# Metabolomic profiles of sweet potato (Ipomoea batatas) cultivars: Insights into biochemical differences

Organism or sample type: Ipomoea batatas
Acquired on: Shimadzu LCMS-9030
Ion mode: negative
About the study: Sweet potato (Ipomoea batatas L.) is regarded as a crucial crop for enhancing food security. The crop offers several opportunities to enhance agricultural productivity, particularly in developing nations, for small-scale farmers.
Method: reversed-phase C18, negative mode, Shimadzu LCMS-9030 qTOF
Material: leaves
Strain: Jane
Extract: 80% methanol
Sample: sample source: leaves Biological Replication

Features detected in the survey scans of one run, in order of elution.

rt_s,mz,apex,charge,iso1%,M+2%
469,568.1507,3.9e3,1,41,-
469,374.1327,2.7e3,-,-,-
469,587.1708,1.8e3,-,-,-
469,447.0201,1.6e3,-,-,-
469,450.6437,1.1e3,-,-,-
470,421.7132,2.1e3,-,-,-
470,985.4825,1.7e3,-,-,-
470,446.1361,1.3e3,-,-,-
470,448.6454,4.1e3,-,-,-
470,445.4506,1.9e3,-,-,-
470,615.1659,1.9e3,1,44,47
470,563.1722,1.6e3,-,-,-
470,421.4384,1.5e3,2,83,-
470,445.6810,1.4e3,-,-,-
470,447.0955,1.3e3,-,-,-
470,444.5377,1.1e3,-,-,-
470,448.7654,4.1e3,-,-,-
470,449.0553,2.8e3,-,-,-
470,978.4361,2.2e3,1,64,-
470,445.1400,1.8e3,-,-,-
470,531.1781,1.8e3,-,-,-
470,548.4088,1.6e3,-,-,-
470,594.3970,1.2e3,-,-,-
470,567.1545,3.4e3,-,-,-
470,653.3034,1.7e3,-,-,-
470,547.4073,1.4e3,-,-,-
470,449.3510,1.4e3,-,-,-
470,564.1679,1.4e3,-,-,-
470,376.1304,1.2e3,-,-,-
470,422.0433,1.4e3,-,-,-
470,422.1760,1.2e3,-,-,-
470,422.1351,1.2e3,-,-,-
470,896.7055,1.1e3,-,-,-
470,547.8760,1.1e3,-,-,-
470,421.9677,1.1e3,-,-,-
471,421.8991,2.3e3,1,30,-
471,445.3530,2.1e3,1,39,-
471,446.8433,1.4e3,-,-,-
471,445.6188,1.3e3,-,-,-
471,449.6310,2.5e3,3,41,-
471,449.7154,2.1e3,-,-,-
471,445.3424,1.6e3,-,-,-
471,445.5586,1.6e3,-,-,-
471,546.2335,1.4e3,-,-,-
471,446.9435,1.2e3,-,-,-
471,422.0138,1.1e3,-,-,-
471,421.5197,1.1e3,-,-,-
471,449.6618,2.6e3,-,-,-
471,448.9390,1.6e3,-,-,-
471,449.5437,1.6e3,-,-,-
471,451.2564,1.5e3,-,-,-
471,445.5112,1.4e3,-,-,-
471,445.7094,1.2e3,3,70,-
471,447.6202,3.6e3,-,-,-
471,450.0355,1.6e3,-,-,-
471,445.5863,1.5e3,-,-,-
471,445.4644,1.2e3,-,-,-
471,449.4883,1.2e3,-,-,-
471,450.6169,1.2e3,-,-,-
472,447.6385,3.2e3,-,-,-
472,447.6517,2.7e3,-,-,-
472,483.3949,2.5e3,-,-,-
472,422.3282,1.8e3,-,-,-
472,421.8013,1.7e3,-,-,-
472,421.4780,1.2e3,-,-,-
472,548.1022,1.2e3,-,-,-
472,448.4871,2.4e3,-,-,-
472,449.5171,1.9e3,-,-,-
472,449.5669,1.8e3,-,-,-
472,952.4226,1.4e3,-,-,-
472,422.1108,1.4e3,-,-,-
472,869.6523,1.3e3,-,-,-
472,896.6803,1.3e3,-,-,-
472,581.4131,1.2e3,-,-,-
472,449.5981,3.1e3,-,-,-
472,448.8872,2.9e3,-,-,-
472,449.0886,2.5e3,-,-,-
472,445.5298,1.2e3,-,-,-
472,445.6834,1.1e3,-,-,-
472,280.2366,3.1e3,-,-,-
472,449.1936,2.6e3,-,-,-
472,445.4364,1.4e3,-,-,-
472,450.5646,1.2e3,-,-,-
473,449.0217,2.5e3,-,-,-
473,448.9145,2.1e3,-,-,-
473,569.3018,1.5e3,-,-,-
473,253.2178,1.2e3,-,-,-
473,450.0045,1.2e3,-,-,-
473,546.1781,2.5e3,-,-,-
473,421.7836,1.7e3,-,-,-
473,421.5402,1.6e3,3,122,-
473,185.0220,3.8e3,-,-,-
473,448.8228,3.3e3,1,40,-
473,449.6906,2.0e3,1,40,-
473,421.4654,1.8e3,-,-,-
473,483.4081,1.4e3,-,-,-
473,449.8616,1.2e3,-,-,-
473,450.1710,1.2e3,-,-,-
473,421.7568,1.1e3,-,-,-
473,447.0607,1.7e3,-,-,-
473,449.7780,1.5e3,-,-,-
473,547.4381,1.4e3,-,-,-
473,422.1811,1.3e3,-,-,-
473,647.1032,1.1e3,-,-,-
474,449.7414,2.3e3,-,-,-
474,422.3368,2.3e3,-,-,-
474,449.4570,1.1e3,-,-,-
474,446.8985,1.1e3,-,-,-
474,450.5188,1.1e3,-,-,-
474,448.8568,3.6e3,-,-,-
474,421.8271,2.0e3,-,-,-
474,895.6785,1.4e3,-,-,-
474,184.9814,1.3e3,-,-,-
474,991.4089,1.2e3,-,-,-
474,445.0779,1.1e3,-,-,-
474,598.3101,1.5e3,-,-,-
474,610.0922,1.1e3,-,-,-
474,447.2076,3.5e3,-,-,-
474,447.1724,2.9e3,-,-,-
474,421.6707,2.3e3,-,-,-
474,449.3690,1.7e3,-,-,-
475,449.5967,2.5e3,-,-,-
475,421.7719,1.9e3,-,-,-
475,509.2898,1.2e3,-,-,-
475,421.7067,1.7e3,-,-,-
475,445.3132,1.5e3,-,-,-
475,422.1766,1.9e3,-,-,-
475,421.7283,1.7e3,-,-,-
475,422.5882,1.4e3,-,-,-
476,421.8799,1.3e3,-,-,-
476,447.1403,2.8e3,-,-,-
476,445.4975,1.2e3,-,-,-
476,445.3783,1.2e3,-,-,-
476,421.8060,2.1e3,-,-,-
476,421.9286,1.6e3,-,-,-
476,447.0994,1.3e3,-,-,-
476,421.7468,1.2e3,-,-,-
476,423.0515,1.2e3,-,-,-
476,421.4584,1.7e3,-,-,-
477,601.1864,2.1e3,-,-,-
477,421.3992,2.0e3,-,-,-
477,421.8747,1.6e3,-,-,-
477,421.7833,1.5e3,-,-,-
478,422.0617,2.1e3,-,-,-
478,421.5912,1.5e3,-,-,-
478,505.2107,2.2e3,-,-,-
478,421.6864,2.2e3,-,-,-
478,421.8013,1.7e3,-,-,-
479,960.6005,2.9e3,1,38,-
479,567.2116,1.4e3,-,-,-
479,421.5043,1.1e3,-,-,-
479,421.4313,1.1e3,-,-,-
479,422.0434,1.1e3,-,-,-
479,583.2272,3.6e3,1,34,-
480,448.4409,2.7e3,-,-,-
480,576.1784,1.4e3,-,-,-
480,551.1785,1.0e3,-,-,-
480,447.1276,1.7e3,-,-,-
480,517.2460,1.5e3,-,-,-
480,489.2794,1.2e3,-,-,-
480,381.2325,1.9e3,-,-,-
480,608.0951,1.4e3,-,-,-
480,421.4448,1.2e3,-,-,-
480,421.6685,2.1e3,-,-,-
480,574.1162,1.1e3,-,-,-
481,449.1657,2.9e3,-,-,-
481,588.1793,2.4e3,-,-,-
481,422.3372,2.3e3,-,-,-
481,898.5218,1.7e3,-,-,-
481,136.8914,1.2e3,-,-,-
481,450.4994,1.0e3,-,-,-
481,435.2525,3.7e3,-,-,-
481,964.4038,1.1e3,-,-,-
481,448.1394,4.3e3,-,-,-
481,870.6437,1.6e3,-,-,-
481,572.1179,1.4e3,-,-,-
481,531.1780,1.3e3,-,-,-
481,532.2295,1.1e3,-,-,-
481,422.1835,2.1e3,-,-,-
481,311.1691,1.6e3,-,-,-
481,449.3920,1.5e3,-,-,-
481,421.6096,1.3e3,-,-,-
481,549.3122,1.2e3,-,-,-
481,895.6575,1.1e3,-,-,-
482,422.6588,1.6e3,-,-,-
482,896.6544,1.3e3,-,-,-
482,184.9801,1.3e3,-,-,-
482,448.3647,3.6e3,-,-,-
482,540.1367,3.5e3,-,-,-
482,421.8811,2.6e3,-,-,-
482,447.6207,4.0e3,-,-,-
482,421.6718,2.9e3,-,-,-
482,421.7905,1.8e3,-,-,-
482,895.6825,1.3e3,-,-,-
482,423.1500,1.1e3,-,-,-
483,421.8568,2.7e3,-,-,-
483,423.0193,1.3e3,-,-,-
483,542.1356,1.5e3,-,-,-
483,445.3679,1.5e3,-,-,-
483,541.1389,1.4e3,-,-,-
483,421.9813,1.3e3,-,-,-
483,448.4410,2.4e3,-,-,-
483,421.9761,2.2e3,-,-,-
483,421.9572,2.2e3,-,-,-
483,872.5061,1.7e3,-,-,-
483,519.1683,1.6e3,-,-,-
483,421.8201,1.5e3,-,-,-
483,421.6251,1.5e3,-,-,-
483,506.2144,1.3e3,-,-,-
483,421.6967,2.5e3,3,64,-
483,422.4866,1.8e3,3,62,-
483,422.3443,1.8e3,3,98,-
483,423.0936,1.5e3,-,-,-
483,423.0484,1.5e3,-,-,-
483,422.9535,1.4e3,-,-,-
483,949.5679,1.2e3,-,-,-
484,421.5951,2.3e3,-,-,-
484,422.4604,2.1e3,3,76,-
484,866.4673,1.9e3,-,-,-
484,422.5354,1.9e3,-,-,-
484,422.1467,1.8e3,-,-,-
484,422.5883,1.8e3,3,53,-
484,448.1455,1.7e3,-,-,-
484,423.1208,1.4e3,-,-,-
484,521.2916,1.3e3,-,-,-
484,422.9867,1.2e3,2,82,-
484,422.7060,2.2e3,-,-,-
484,422.0007,2.0e3,-,-,-
484,422.1210,1.3e3,-,-,-
484,134.8944,2.7e3,-,-,-
484,422.0529,2.2e3,-,-,-
484,422.5627,2.1e3,3,40,-
484,422.7323,2.1e3,3,59,-
484,422.6324,2.0e3,-,-,-
484,422.4360,1.1e3,-,-,-
484,421.5017,2.1e3,-,-,-
484,504.1594,2.0e3,1,39,-
484,423.6001,1.1e3,3,59,-
484,423.5447,1.0e3,-,-,-
484,447.7767,3.0e3,-,-,-
484,447.4971,2.3e3,-,-,-
484,422.4121,1.1e3,-,-,-
484,422.8495,1.1e3,3,98,-
485,447.1909,3.2e3,-,-,-
485,421.5382,2.4e3,-,-,-
485,421.6402,1.6e3,-,-,-
485,184.9823,1.2e3,-,-,-
485,447.2013,2.6e3,-,-,-
485,280.1734,1.9e3,-,-,-
485,447.4661,1.6e3,-,-,-
485,551.1788,1.2e3,-,-,-
485,450.5199,1.0e3,-,-,-
485,447.8938,2.7e3,-,-,-
485,421.5659,2.6e3,3,69,-
485,422.3869,2.2e3,-,-,-
485,490.2564,1.7e3,-,-,-
485,422.5110,1.6e3,-,-,-
485,562.1645,1.6e3,-,-,-
485,447.1714,1.4e3,-,-,-
485,546.1716,1.1e3,-,-,-
485,422.3627,3.0e3,-,-,-
485,422.6084,2.0e3,-,-,-
485,339.3094,1.3e3,-,-,-
486,490.2280,3.8e3,-,-,-
486,409.3121,1.4e3,-,-,-
486,447.8699,2.5e3,-,-,-
486,303.2005,1.5e3,-,-,-
486,491.2542,1.2e3,-,-,-
486,421.9832,1.2e3,-,-,-
486,489.2546,3.4e3,-,-,-
486,422.3380,2.0e3,-,-,-
486,421.1636,1.4e3,-,-,-
486,447.8538,1.3e3,-,-,-
486,423.4632,1.1e3,-,-,-
486,481.2231,3.5e3,-,-,-
486,421.7507,2.4e3,-,-,-
486,959.4677,1.2e3,1,46,-
486,132.9231,1.2e3,-,-,-
487,422.1772,2.0e3,-,-,-
487,448.2225,1.4e3,-,-,-
487,448.0860,1.2e3,-,-,-
487,651.2158,1.2e3,-,-,-
487,480.2269,2.6e3,-,-,-
487,280.1684,1.7e3,-,-,-
487,422.7605,1.5e3,1,23,-
487,447.1472,1.4e3,2,81,-
487,447.1716,1.3e3,-,-,-
488,557.2123,2.6e3,-,-,-
488,443.3738,1.3e3,-,-,-
488,447.1858,1.2e3,-,-,-
488,447.6190,2.2e3,-,-,-
488,144.9232,2.0e3,-,-,-
488,482.2247,1.2e3,-,-,-
488,421.7283,1.0e3,-,-,-
488,421.7456,1.8e3,-,-,-
488,448.3802,3.7e3,-,-,-
488,575.1715,1.4e3,-,-,-
489,541.1956,1.2e3,-,-,-
489,421.9907,1.2e3,-,-,-
489,421.5941,1.2e3,-,-,-
489,421.7830,1.4e3,-,-,-
489,421.8516,1.3e3,-,-,-
489,447.7914,1.4e3,-,-,-
489,447.9785,1.2e3,-,-,-
489,422.6081,1.4e3,-,-,-
489,421.9419,1.3e3,-,-,-
489,448.0240,1.1e3,-,-,-
489,421.1975,1.0e3,-,-,-
489,448.0531,1.3e3,-,-,-
490,448.3728,2.8e3,-,-,-
490,421.6632,1.9e3,-,-,-
490,515.1210,1.6e3,-,-,-
490,447.5816,1.3e3,-,-,-
490,422.0607,1.2e3,-,-,-
490,519.2142,2.2e3,1,32,-
490,421.8820,1.6e3,-,-,-
490,613.2449,2.1e3,1,52,-
490,448.0067,1.9e3,-,-,-
490,448.4049,1.7e3,-,-,-
490,447.2038,1.4e3,-,-,-
490,447.7738,2.3e3,-,-,-
490,421.8333,1.8e3,-,-,-
490,421.7390,1.3e3,-,-,-
491,447.5305,1.1e3,2,56,-
491,447.5642,1.6e3,-,-,-
491,479.1957,1.6e3,-,-,-
491,660.2604,1.1e3,-,-,-
491,447.7987,1.1e3,-,-,-
492,681.2343,1.2e3,-,-,-
492,421.7312,1.6e3,-,-,-
492,447.4799,1.2e3,-,-,-
492,279.1710,3.5e3,-,-,-
492,421.4313,1.1e3,-,-,-
492,447.7216,1.0e3,-,-,-
493,447.5011,1.1e3,-,-,-
493,422.3839,1.5e3,-,-,-
493,659.2579,3.2e3,-,-,-
493,404.2894,1.6e3,-,-,-
494,423.6250,1.2e3,-,-,-
494,447.3532,1.3e3,-,-,-
494,447.6434,1.1e3,-,-,-
494,255.1757,1.8e3,-,-,-
494,421.6181,1.3e3,-,-,-
494,423.3481,1.1e3,-,-,-
495,421.7042,1.5e3,-,-,-
495,421.4731,1.4e3,-,-,-
495,421.3347,1.3e3,2,78,-
495,845.4964,1.9e3,-,-,-
495,423.4959,1.4e3,-,-,-
495,481.2084,1.7e3,-,-,-
495,867.4784,2.2e3,-,-,-
495,423.6007,1.1e3,3,93,-
496,423.4732,2.7e3,-,-,-
496,423.9426,1.9e3,-,-,-
496,423.7500,1.1e3,-,-,-
496,424.0122,1.1e3,-,-,-
496,447.3769,2.3e3,-,-,-
496,871.5101,1.7e3,-,-,-
496,423.9137,1.6e3,-,-,-
496,421.5360,1.3e3,-,-,-
496,423.5181,1.3e3,-,-,-
496,421.6649,1.1e3,-,-,-
496,868.4819,1.1e3,-,-,-
496,422.1786,1.0e3,-,-,-
497,524.1802,2.4e3,-,-,-
497,423.4543,2.0e3,-,-,-
497,423.5530,1.9e3,-,-,-
497,424.3635,1.7e3,-,-,-
497,424.5808,1.1e3,-,-,-
497,521.2295,2.3e3,-,-,-
497,577.1862,1.6e3,1,33,-
497,525.1790,1.5e3,-,-,-
497,424.6274,1.2e3,-,-,-
498,423.6328,1.5e3,-,-,-
498,424.6513,1.3e3,-,-,-
498,423.8191,1.2e3,-,-,-
498,424.5539,1.1e3,-,-,-
498,847.5125,2.9e3,1,45,-
498,426.2605,2.0e3,-,-,-
498,423.5357,1.1e3,-,-,-
498,424.0312,1.0e3,-,-,-
498,255.2332,3.1e3,1,23,-
498,424.7520,1.4e3,-,-,-
498,424.6074,1.2e3,2,63,-
498,424.4785,1.1e3,-,-,-
499,543.2113,2.0e3,-,-,-
499,627.2156,1.4e3,-,-,-
499,563.1704,1.4e3,-,-,-
499,424.3497,1.3e3,-,-,-
499,492.2435,4.2e3,-,-,-
499,421.3566,3.9e3,-,-,-
499,423.5759,1.6e3,-,-,-
499,424.4082,1.4e3,-,-,-
499,424.1959,1.3e3,-,-,-
499,447.3918,1.5e3,-,-,-
499,424.5043,1.3e3,-,-,-
499,559.2279,3.4e3,1,32,-
499,816.5039,1.8e3,1,66,-
499,423.7514,1.5e3,-,-,-
499,564.1773,1.2e3,-,-,-
